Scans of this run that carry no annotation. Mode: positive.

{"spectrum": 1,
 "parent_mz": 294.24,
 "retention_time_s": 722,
 "Mz": [277.015,276.085,258.157,252.001,250.095,249.099,248.050,234.162,164.991,146.978,130.065,128.096,123.142,119.041],
 "rel": [14,100,6,20,7,7,9,8,14,35,68,80,8,3]}

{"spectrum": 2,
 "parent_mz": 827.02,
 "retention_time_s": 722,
 "Mz": [809.220,808.131,796.099,791.214,790.051,783.296,782.376,781.465,772.795,765.077,764.370,724.092,695.073,588.544],
 "rel": [100,99,10,20,11,13,20,9,11,9,8,8,11,8]}

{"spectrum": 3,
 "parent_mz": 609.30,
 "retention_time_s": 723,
 "Mz": [599.748,592.265,591.167,590.586,574.022,573.337,572.793,565.176,563.201,549.311,529.393,433.124,389.170,345.201],
 "rel": [12,31,100,35,18,14,8,22,14,8,7,15,13,8]}

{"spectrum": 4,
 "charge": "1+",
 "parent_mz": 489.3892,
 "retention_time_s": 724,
 "Mz": [489.390,480.162,472.127,471.137,453.241,445.223,443.114,430.249,412.277,394.256,376.261,261.214,243.181,157.964],
 "rel": [10,10,26,100,11,10,9,54,28,52,43,13,8,11]}

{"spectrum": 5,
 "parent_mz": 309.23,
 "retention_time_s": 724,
 "Mz": [309.233,292.052,291.106,272.992,265.008,263.010,251.065,249.150,247.133,245.162,233.077,193.077,174.956,116.941],
 "rel": [17,13,100,12,8,20,7,9,6,6,12,8,29,22]}

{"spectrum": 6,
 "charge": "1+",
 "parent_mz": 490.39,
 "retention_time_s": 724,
 "Mz": [473.140,472.145,471.275,455.161,454.163,446.156,430.255,413.270,412.219,395.220,394.274,377.375,376.268,158.109],
 "rel": [50,100,15,15,12,16,51,12,23,23,55,18,27,11]}

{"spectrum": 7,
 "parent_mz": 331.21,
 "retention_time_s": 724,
 "Mz": [314.203,313.086,312.274,303.065,295.143,289.076,287.158,285.014,273.129,271.076,270.175,268.106,267.189,253.116],
 "rel": [11,100,13,5,9,5,8,15,5,5,4,4,5,4]}

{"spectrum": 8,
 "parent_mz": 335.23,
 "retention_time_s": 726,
 "Mz": [317.992,317.109,307.187,299.210,291.138,289.080,275.111,274.192,273.132,256.044,246.201],
 "rel": [10,97,7,8,6,12,3,100,4,4,6]}

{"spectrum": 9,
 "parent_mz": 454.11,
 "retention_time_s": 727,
 "Mz": [437.056,436.132,435.193,419.102,418.210,417.272,410.358,408.207,393.975,326.101,308.143,266.084],
 "rel": [7,39,18,4,5,4,5,4,3,100,22,14]}

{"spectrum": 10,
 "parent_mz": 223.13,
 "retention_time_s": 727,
 "Mz": [205.808,205.016,204.214,195.153,191.008,187.171,181.069,179.047,177.011,165.024,162.977,153.042,149.059,147.919],
 "rel": [4,100,4,9,21,4,11,9,20,6,16,6,12,3]}

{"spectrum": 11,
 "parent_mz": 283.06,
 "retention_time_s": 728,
 "Mz": [266.016,265.032,264.016,255.020,247.153,239.014,238.025,237.058,221.093],
 "rel": [4,100,8,10,7,14,8,98,24]}

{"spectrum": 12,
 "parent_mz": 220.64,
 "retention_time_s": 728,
 "Mz": [202.995,201.984,193.099,191.900,179.020,178.036,175.001,174.160,164.079,161.012,125.983,112.116,109.062,94.995],
 "rel": [100,75,18,13,13,19,18,12,54,18,12,21,39,29]}

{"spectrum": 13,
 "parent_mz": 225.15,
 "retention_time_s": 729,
 "Mz": [210.192,207.989,207.058,197.145,193.152,189.181,182.968,181.021,178.925,164.903,149.039,137.015,130.035,127.959],
 "rel": [3,4,100,3,5,8,4,6,9,6,5,3,6,8]}

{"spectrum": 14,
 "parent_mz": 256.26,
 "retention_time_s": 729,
 "Mz": [239.057,238.161,229.011,228.122,218.236,214.044,213.002,211.910,211.025,210.126,196.084,123.026,109.057,80.898],
 "rel": [20,100,5,7,4,4,3,5,5,5,4,3,4,4]}

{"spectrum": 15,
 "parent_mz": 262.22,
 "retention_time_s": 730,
 "Mz": [245.086,244.090,234.124,220.127,219.108,218.121,216.081,204.112,202.242,191.006,190.103,188.136,132.959,128.146],
 "rel": [8,38,4,20,100,16,5,20,3,7,91,5,4,4]}

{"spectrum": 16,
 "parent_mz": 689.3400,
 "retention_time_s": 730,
 "Mz": [680.059,672.145,671.342,670.457,669.903,661.437,656.915,653.186,645.090,644.342,627.272,626.206,591.051,500.146],
 "rel": [7,19,100,28,12,9,7,33,11,7,8,6,7,9]}

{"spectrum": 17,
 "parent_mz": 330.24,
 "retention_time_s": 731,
 "Mz": [313.054,312.189,295.078,294.176,286.228,285.035,284.143,270.199,267.082,228.157,197.231,185.129,158.975,155.058],
 "rel": [21,100,12,12,8,8,40,7,30,7,7,9,6,6]}

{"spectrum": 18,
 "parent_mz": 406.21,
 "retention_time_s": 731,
 "Mz": [389.146,388.160,387.366,378.392,370.219,362.320,360.134,346.167,292.298,287.065,216.067],
 "rel": [11,48,5,3,9,7,5,4,4,3,100]}

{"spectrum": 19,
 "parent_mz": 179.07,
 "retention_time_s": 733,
 "Mz": [161.024,150.986,146.963,136.971,133.033,122.984,118.964,88.928,87.868],
 "rel": [100,10,85,6,8,5,3,13,11]}

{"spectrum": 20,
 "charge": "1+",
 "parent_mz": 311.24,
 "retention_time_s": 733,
 "Mz": [293.097,282.980,275.133,265.270,135.027,134.049,116.892,115.980,98.941,97.965],
 "rel": [26,5,5,5,56,100,3,6,4,8]}

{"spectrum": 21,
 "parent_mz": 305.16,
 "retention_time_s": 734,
 "Mz": [288.032,287.098,286.275,277.144,269.099,261.036,259.112,217.035,198.962,173.042,154.959],
 "rel": [4,59,12,6,7,33,7,93,5,73,100]}

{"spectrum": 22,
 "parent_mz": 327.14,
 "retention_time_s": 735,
 "Mz": [327.136,310.060,309.138,299.308,295.016,291.174,283.137,282.070,281.085,269.244,267.058,253.242,249.225,199.013],
 "rel": [100,6,60,4,3,7,9,4,12,2,5,2,2,3]}

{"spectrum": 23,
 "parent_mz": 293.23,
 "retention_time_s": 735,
 "Mz": [276.051,275.083,274.111,265.180,257.119,251.043,250.082,248.949,248.188,246.965,232.922,231.100,229.202,219.147],
 "rel": [10,100,7,10,18,15,7,5,6,16,8,5,5,8]}

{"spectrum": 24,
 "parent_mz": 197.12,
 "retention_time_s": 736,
 "Mz": [179.050,168.998,161.132,154.995,152.981,151.043,138.962,137.152,126.877,125.023,110.905,108.933,107.079,82.969],
 "rel": [60,10,8,100,6,8,13,12,5,8,14,9,7,6]}

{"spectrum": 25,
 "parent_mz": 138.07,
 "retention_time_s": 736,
 "Mz": [121.005,119.994,110.115,95.897,94.882,93.068],
 "rel": [16,25,23,100,8,4]}

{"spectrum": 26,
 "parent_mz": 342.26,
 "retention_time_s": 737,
 "Mz": [332.959,324.968,324.078,314.172,306.114,298.160,297.065,296.144,283.130,214.151,185.007,175.159,140.008,123.049],
 "rel": [15,44,100,11,9,10,21,9,6,9,14,6,89,42]}

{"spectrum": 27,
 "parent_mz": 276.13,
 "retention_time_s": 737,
 "Mz": [261.193,259.126,258.117,257.237,248.170,244.092,234.049,233.052,231.019,230.114,216.209,215.256,190.226,174.080],
 "rel": [5,11,100,5,8,6,26,5,10,26,11,15,4,5]}

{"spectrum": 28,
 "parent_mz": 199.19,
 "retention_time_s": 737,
 "Mz": [181.013,171.036,166.912,162.988,158.052,157.089,155.102,153.053,137.164,122.054,107.970,101.114,83.069,68.984],
 "rel": [100,15,8,11,16,28,9,8,7,5,7,7,7,7]}

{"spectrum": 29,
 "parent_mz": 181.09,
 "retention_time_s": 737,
 "Mz": [164.017,162.956,153.091,148.845,139.991,139.028,137.108,134.973,124.983,123.045,122.084,120.882,98.865],
 "rel": [15,100,9,4,5,10,3,26,4,8,4,10,50]}

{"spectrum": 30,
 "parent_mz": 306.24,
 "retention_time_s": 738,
 "Mz": [289.046,288.017,274.121,264.066,262.157,261.160,260.141,246.124,218.033,217.068,174.038,173.017,156.007,154.981],
 "rel": [42,100,7,6,17,8,13,10,21,14,15,10,14,9]}

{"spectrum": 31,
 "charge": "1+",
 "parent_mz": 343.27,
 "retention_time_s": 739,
 "Mz": [326.080,325.056,315.095,307.114,301.118,299.153,298.054,297.070,283.029,185.131,140.995,140.021,124.007,123.032],
 "rel": [20,100,12,12,4,9,7,23,8,7,17,81,8,38]}

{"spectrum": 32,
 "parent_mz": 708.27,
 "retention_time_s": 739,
 "Mz": [698.877,691.050,690.129,689.365,681.213,676.357,671.977,664.239,648.297,646.123,627.783,623.487,581.086,580.396],
 "rel": [8,25,100,9,10,5,7,26,6,11,6,5,6,15]}

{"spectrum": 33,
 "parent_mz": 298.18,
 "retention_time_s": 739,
 "Mz": [281.060,280.111,270.184,262.148,254.151,253.139,252.101,238.135,212.037],
 "rel": [10,100,4,11,4,3,18,4,6]}

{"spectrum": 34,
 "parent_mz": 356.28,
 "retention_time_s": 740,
 "Mz": [346.859,339.035,338.128,328.189,321.159,320.133,312.211,311.082,293.066,253.118,194.985,185.051,154.129,123.045],
 "rel": [9,53,100,7,12,10,15,11,12,5,6,6,11,20]}

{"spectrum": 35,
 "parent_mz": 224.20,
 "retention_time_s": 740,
 "Mz": [206.993,206.055,196.178,182.914,182.153,178.160,168.075,164.917,164.051,150.048,148.033,130.067,128.064,95.041],
 "rel": [23,100,87,17,26,14,39,21,7,9,7,34,70,11]}

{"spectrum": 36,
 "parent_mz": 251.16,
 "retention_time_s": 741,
 "Mz": [233.969,233.056,223.143,218.997,215.070,209.024,206.116,205.042,195.062,193.041,191.155,189.110,173.065,163.199],
 "rel": [9,100,6,4,10,10,3,16,5,6,13,4,3,4]}

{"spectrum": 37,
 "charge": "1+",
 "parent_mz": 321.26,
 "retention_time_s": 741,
 "Mz": [303.146,285.086,277.108,275.223,261.233,181.142,180.100],
 "rel": [25,4,3,3,3,100,69]}

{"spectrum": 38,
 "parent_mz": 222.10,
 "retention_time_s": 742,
 "Mz": [205.078,204.063,203.022,194.021,180.017,179.135,178.082,161.910,147.933,130.013,115.947,101.915,98.086,87.944],
 "rel": [6,100,8,6,11,5,6,5,67,23,12,6,5,15]}

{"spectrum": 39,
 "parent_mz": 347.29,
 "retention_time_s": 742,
 "Mz": [330.165,329.063,311.025,303.063,301.082,287.137,283.206,214.148,174.094,156.004],
 "rel": [12,57,7,6,9,3,5,93,100,10]}

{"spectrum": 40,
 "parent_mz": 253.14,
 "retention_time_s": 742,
 "Mz": [236.097,235.085,234.137,225.180,217.091,211.087,208.085,207.112,197.116,193.146,189.160,177.065,175.136,165.034],
 "rel": [8,100,4,9,13,6,21,15,4,11,4,4,5,5]}

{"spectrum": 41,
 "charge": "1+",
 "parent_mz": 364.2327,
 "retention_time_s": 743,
 "Mz": [347.081,346.106,322.156,260.157,218.130,156.110],
 "rel": [5,16,12,100,13,16]}

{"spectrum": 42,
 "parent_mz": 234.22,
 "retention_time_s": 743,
 "Mz": [216.961,215.972,206.040,192.137,189.128,188.180,176.211,174.023,146.978,140.026,126.007,108.988,94.908,83.885],
 "rel": [17,89,12,9,8,6,6,8,7,52,100,60,27,5]}

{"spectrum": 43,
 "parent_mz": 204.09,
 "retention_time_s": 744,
 "Mz": [186.964,185.932,176.181,167.985,162.148,161.024,159.995,158.978,158.034,148.094,144.047,137.878,126.004],
 "rel": [5,100,13,26,3,3,3,4,4,3,5,7,48]}

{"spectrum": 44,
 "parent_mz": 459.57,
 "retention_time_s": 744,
 "Mz": [443.244,442.137,441.149,432.394,424.068,423.107,416.274,415.089,414.137,412.990,398.158,397.216,379.209,332.221],
 "rel": [6,52,100,6,10,16,8,14,8,12,7,9,6,6]}

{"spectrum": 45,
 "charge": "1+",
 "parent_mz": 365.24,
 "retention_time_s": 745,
 "Mz": [347.082,322.113,261.153,260.163,218.069,157.068,156.028],
 "rel": [9,12,20,100,15,3,17]}

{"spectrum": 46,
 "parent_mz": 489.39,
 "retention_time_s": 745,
 "Mz": [480.749,479.995,473.250,472.150,471.189,454.172,453.163,446.221,445.269,444.100,443.200,430.113,394.196,376.334],
 "rel": [14,10,9,50,100,10,10,10,16,12,9,11,10,13]}

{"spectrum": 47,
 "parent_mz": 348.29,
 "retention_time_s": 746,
 "Mz": [331.051,330.136,320.130,312.010,307.107,305.105,304.138,302.127,289.080,288.059,215.134,214.175,174.119,156.160],
 "rel": [27,86,6,7,6,6,6,12,6,13,41,85,100,9]}

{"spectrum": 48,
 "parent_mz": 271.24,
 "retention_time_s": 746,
 "Mz": [253.973,253.060,243.137,234.994,229.087,227.084,225.139,215.144,214.145,213.202,211.111,156.076,100.048,98.005],
 "rel": [12,100,11,10,6,12,10,10,6,15,7,14,8,10]}

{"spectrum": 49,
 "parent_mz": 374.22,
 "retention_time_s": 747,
 "Mz": [357.137,356.203,355.293,339.053,338.149,331.223,330.190,329.168,328.190,313.368,213.138,188.991,171.970,157.130],
 "rel": [34,100,22,5,10,7,14,13,14,9,6,6,15,8]}

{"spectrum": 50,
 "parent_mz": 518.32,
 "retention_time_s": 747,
 "Mz": [509.658,501.900,501.058,500.146,499.111,486.222,483.019,482.440,474.253,472.384,403.178,390.251,354.657,281.081],
 "rel": [25,4,40,100,6,4,7,19,15,5,6,8,4,3]}

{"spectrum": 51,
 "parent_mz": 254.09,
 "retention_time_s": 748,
 "Mz": [237.027,235.970,235.090,208.177,179.989,172.030,161.976,148.058,129.972,115.936,114.943,101.977,98.004,87.946],
 "rel": [9,100,9,4,41,4,7,17,5,12,12,9,6,8]}

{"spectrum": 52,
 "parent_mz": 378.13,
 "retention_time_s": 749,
 "Mz": [360.975,360.113,359.109,345.352,343.018,342.058,334.204,333.140,332.180,283.991,266.004,260.152,252.051,232.283],
 "rel": [33,100,48,11,7,10,9,17,12,24,33,18,10,9]}

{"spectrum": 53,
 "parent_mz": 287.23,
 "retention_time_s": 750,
 "Mz": [269.101,231.150,229.129,184.144],
 "rel": [30,4,8,100]}

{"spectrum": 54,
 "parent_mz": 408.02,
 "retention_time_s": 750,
 "Mz": [391.109,390.200,389.228,373.067,372.116,363.206,362.061,361.183,280.107,247.163,246.141,245.095,244.139],
 "rel": [8,43,41,3,19,7,8,5,15,4,100,10,8]}

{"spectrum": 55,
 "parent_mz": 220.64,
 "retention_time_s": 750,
 "Mz": [203.990,203.024,202.002,192.991,192.074,179.069,178.037,177.131,176.152,175.115,165.081,163.810,162.946,160.927],
 "rel": [7,100,57,16,13,14,15,12,4,7,8,4,6,7]}

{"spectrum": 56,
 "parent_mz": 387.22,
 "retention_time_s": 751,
 "Mz": [370.224,369.159,359.215,355.078,351.170,344.207,343.058,342.147,341.277,329.311,327.295,323.241,321.877,170.046],
 "rel": [22,100,6,4,10,4,11,13,15,3,4,8,3,10]}

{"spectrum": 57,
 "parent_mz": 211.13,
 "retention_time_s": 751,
 "Mz": [193.023,183.230,174.990,169.093,167.144,164.934,153.037,150.994,132.996,108.917,98.928,94.998],
 "rel": [100,8,8,11,5,8,9,16,4,10,4,7]}

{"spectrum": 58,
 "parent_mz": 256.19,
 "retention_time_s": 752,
 "Mz": [241.009,239.106,238.052,228.147,220.235,212.101,211.032,210.006,196.063,193.035,182.014,179.966,153.030,116.087],
 "rel": [9,38,90,10,5,8,100,12,21,7,12,5,17,5]}

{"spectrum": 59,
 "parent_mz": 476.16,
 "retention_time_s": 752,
 "Mz": [466.382,459.158,458.235,457.281,440.116,439.156,433.235,432.150,431.166,430.048,349.185,348.222,330.369,290.219],
 "rel": [11,27,100,75,13,12,11,15,9,10,19,30,16,16]}

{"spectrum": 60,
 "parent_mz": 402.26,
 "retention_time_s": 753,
 "Mz": [385.135,384.197,367.027,366.062,359.232,358.263,357.201,356.271,342.200,274.122,244.191,243.284,242.192,204.184],
 "rel": [17,80,6,4,9,62,11,100,3,8,17,11,30,31]}

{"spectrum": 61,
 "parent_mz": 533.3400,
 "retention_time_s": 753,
 "Mz": [524.676,516.593,515.996,515.043,514.191,505.149,503.203,497.970,496.998,489.185,479.182,471.386,453.203,405.148],
 "rel": [46,10,52,100,6,5,6,7,9,7,5,5,7,8]}

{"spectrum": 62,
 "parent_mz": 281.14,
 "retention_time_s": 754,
 "Mz": [265.119,263.913,263.003,262.098,253.037,249.076,245.049,239.079,238.172,237.034,236.100,235.094,221.158,219.097],
 "rel": [5,13,100,9,10,6,10,4,6,10,6,15,7,5]}

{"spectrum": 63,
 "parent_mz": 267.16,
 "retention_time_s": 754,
 "Mz": [250.036,249.093,239.027,237.166,231.010,224.931,223.062,221.083,209.184,208.129,207.051,195.132,189.016,187.235],
 "rel": [9,100,6,6,10,5,5,16,6,4,11,4,5,4]}

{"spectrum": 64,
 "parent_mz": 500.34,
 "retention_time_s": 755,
 "Mz": [483.120,482.166,471.300,470.372,465.112,464.205,456.096,372.252],
 "rel": [11,21,14,100,4,3,4,3]}

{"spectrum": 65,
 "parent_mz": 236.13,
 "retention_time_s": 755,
 "Mz": [218.923,218.059,208.106,194.098,192.177,191.106,190.090,180.044,179.033,178.032,176.095,162.051,133.989,96.922],
 "rel": [6,100,12,7,22,6,44,4,7,4,8,21,7,9]}

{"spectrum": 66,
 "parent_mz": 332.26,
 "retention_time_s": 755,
 "Mz": [315.117,314.218,289.180,288.170,287.087,286.125,275.951,272.170,245.301,194.231,192.140,166.069,152.090,138.070],
 "rel": [18,100,8,28,9,17,19,7,14,10,6,60,12,9]}

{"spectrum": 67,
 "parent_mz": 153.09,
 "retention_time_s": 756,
 "Mz": [134.974,124.887,110.882,94.920,92.924],
 "rel": [12,13,14,100,4]}

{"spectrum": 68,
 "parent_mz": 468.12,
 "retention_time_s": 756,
 "Mz": [451.080,450.201,449.133,433.007,432.189,431.150,424.102,423.148,422.038,408.225,405.207,340.181,322.331,280.155],
 "rel": [16,68,27,11,8,4,7,10,5,6,5,100,16,26]}

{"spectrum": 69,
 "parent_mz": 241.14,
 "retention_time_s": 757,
 "Mz": [224.031,223.030,212.998,206.111,205.128,195.033,182.966,181.099],
 "rel": [3,100,6,6,19,8,5,11]}

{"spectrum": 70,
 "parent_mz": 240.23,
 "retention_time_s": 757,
 "Mz": [222.969,222.032,212.181,208.029,205.139,198.135,196.124,195.143,182.129,181.159,180.221,166.121,138.096,130.101],
 "rel": [51,100,9,9,67,9,13,22,5,6,8,7,7,5]}

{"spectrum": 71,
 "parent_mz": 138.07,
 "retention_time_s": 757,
 "Mz": [122.159,121.004,120.069,109.953,108.945,95.965],
 "rel": [8,11,54,31,10,100]}

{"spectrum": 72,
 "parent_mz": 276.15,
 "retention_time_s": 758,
 "Mz": [259.064,258.133,248.137,234.095,231.090,230.138,218.035,216.128,212.976,206.051,204.093,172.098,133.964,115.908],
 "rel": [14,100,6,19,6,31,12,7,5,9,15,97,7,37]}

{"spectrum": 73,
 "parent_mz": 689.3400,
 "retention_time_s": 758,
 "Mz": [672.241,671.241,670.325,669.318,657.213,654.015,653.005,645.194,644.337,643.126,634.310,627.102,561.457,527.260],
 "rel": [14,100,18,6,8,8,12,38,13,15,6,7,6,6]}

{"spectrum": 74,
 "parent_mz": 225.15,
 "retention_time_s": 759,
 "Mz": [208.096,207.051,196.893,189.120,182.981,179.174,167.055,165.059,161.138,149.155,147.117,137.146,130.077,128.014],
 "rel": [8,100,8,15,4,8,4,12,5,3,5,4,7,8]}

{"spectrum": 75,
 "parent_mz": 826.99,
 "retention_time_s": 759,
 "Mz": [810.294,809.093,808.287,792.020,791.138,790.122,783.289,782.382,781.455,765.256,753.109,746.392,608.107,575.400],
 "rel": [11,98,100,9,42,39,28,18,13,21,8,10,8,10]}

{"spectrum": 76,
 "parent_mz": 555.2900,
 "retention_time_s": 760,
 "Mz": [546.724,546.179,538.233,537.211,536.113,527.377,519.224,511.233,510.105,509.163,493.302,470.155,442.281,410.236],
 "rel": [10,3,17,100,5,8,10,30,4,10,4,5,4,5]}

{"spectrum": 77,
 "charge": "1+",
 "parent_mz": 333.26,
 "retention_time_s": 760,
 "Mz": [333.262,316.082,315.146,305.214,297.072,291.051,289.254,287.153,273.095,269.173,246.115,178.160,167.082,166.079],
 "rel": [71,8,100,4,12,5,27,13,6,6,6,4,16,13]}

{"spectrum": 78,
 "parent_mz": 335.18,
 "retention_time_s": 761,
 "Mz": [318.015,317.072,306.978,299.316,291.316,289.090,281.037,275.211,272.990,271.207,247.166],
 "rel": [9,100,4,19,5,12,4,7,5,8,4]}

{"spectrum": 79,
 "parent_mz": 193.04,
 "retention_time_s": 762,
 "Mz": [175.053,174.112,165.017,164.133,151.975,150.876,148.932,146.988,136.995,135.079,133.102,121.082,119.005,108.981],
 "rel": [100,9,9,7,23,23,7,10,4,4,9,4,9,4]}

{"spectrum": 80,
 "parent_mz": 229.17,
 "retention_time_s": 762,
 "Mz": [212.152,211.038,200.992,193.064,187.854,187.015,186.016,185.091,183.029,173.015,147.033,117.129],
 "rel": [7,61,15,7,4,5,3,4,7,100,4,5]}

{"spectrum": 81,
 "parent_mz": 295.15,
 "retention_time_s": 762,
 "Mz": [295.147,278.066,277.086,276.251,267.203,263.051,259.045,253.091,251.983,251.126,250.192,249.025,235.115,231.090],
 "rel": [8,8,100,13,9,5,11,9,6,7,6,12,5,7]}

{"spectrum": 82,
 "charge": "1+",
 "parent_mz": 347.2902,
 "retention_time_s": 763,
 "Mz": [329.088,214.095,174.145,156.085],
 "rel": [12,100,88,7]}

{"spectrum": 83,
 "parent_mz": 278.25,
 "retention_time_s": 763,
 "Mz": [261.088,260.118,236.206,233.049,222.115,218.047,155.988,150.969,148.990,130.018,128.065,122.970,120.993,109.029],
 "rel": [16,86,14,19,10,9,10,20,59,76,100,10,46,7]}

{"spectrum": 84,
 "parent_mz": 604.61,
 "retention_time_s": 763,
 "Mz": [587.129,586.259,573.276,569.250,568.747,568.129,561.211,560.155,559.088,543.231,542.028,477.293,476.257,403.292],
 "rel": [56,100,4,7,8,5,17,15,11,7,8,6,7,4]}

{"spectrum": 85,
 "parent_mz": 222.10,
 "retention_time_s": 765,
 "Mz": [205.177,204.042,203.193,179.989,178.142,176.026,164.076,152.182,147.997,144.013,129.918,115.971,98.023,87.968],
 "rel": [6,100,11,8,7,8,5,8,85,7,20,21,6,21]}

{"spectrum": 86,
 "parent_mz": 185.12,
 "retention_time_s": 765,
 "Mz": [167.051,157.106,153.009,148.887,142.984,138.962,124.966,120.968,109.039,96.935],
 "rel": [100,10,3,15,10,10,8,22,5,33]}

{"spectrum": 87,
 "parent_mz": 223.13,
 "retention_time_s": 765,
 "Mz": [205.989,205.058,204.116,195.040,187.078,180.997,179.062,177.018,165.045,162.997,159.173,148.991,147.986,147.120],
 "rel": [5,100,5,13,10,7,6,22,6,30,6,8,8,6]}

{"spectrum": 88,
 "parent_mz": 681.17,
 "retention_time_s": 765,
 "Mz": [664.120,663.057,662.211,649.033,644.373,637.261,636.479,632.282,631.142,622.115,621.026,608.153,607.131,535.226],
 "rel": [27,100,47,25,15,14,13,10,28,8,15,25,8,31]}

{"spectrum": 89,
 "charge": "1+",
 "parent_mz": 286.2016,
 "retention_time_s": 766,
 "Mz": [268.986,268.110,258.058,254.226,241.016,227.097,226.180,212.184,160.150,143.043,139.018],
 "rel": [8,29,5,19,5,100,4,3,4,3,5]}

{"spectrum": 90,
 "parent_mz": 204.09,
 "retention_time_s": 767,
 "Mz": [188.833,187.195,185.952,176.151,167.971,162.141,156.105,148.193,144.089,137.957,125.897],
 "rel": [4,6,100,15,21,8,3,5,4,5,31]}

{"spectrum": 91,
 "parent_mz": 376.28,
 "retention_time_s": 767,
 "Mz": [376.277,359.111,358.129,357.198,348.091,347.106,340.046,332.097,331.117,330.154,317.201,288.078,198.089,125.090],
 "rel": [20,53,100,9,4,4,6,14,13,6,4,5,4,5]}

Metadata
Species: Spheciospongia vesparium
MS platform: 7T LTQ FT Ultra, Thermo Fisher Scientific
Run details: setting: near-shore hard bottom reef; treatment: exhalent seawater; material: seawater dissolved organic matter extract; method: reverse phase LC, positive ESI, FT-ICR
Data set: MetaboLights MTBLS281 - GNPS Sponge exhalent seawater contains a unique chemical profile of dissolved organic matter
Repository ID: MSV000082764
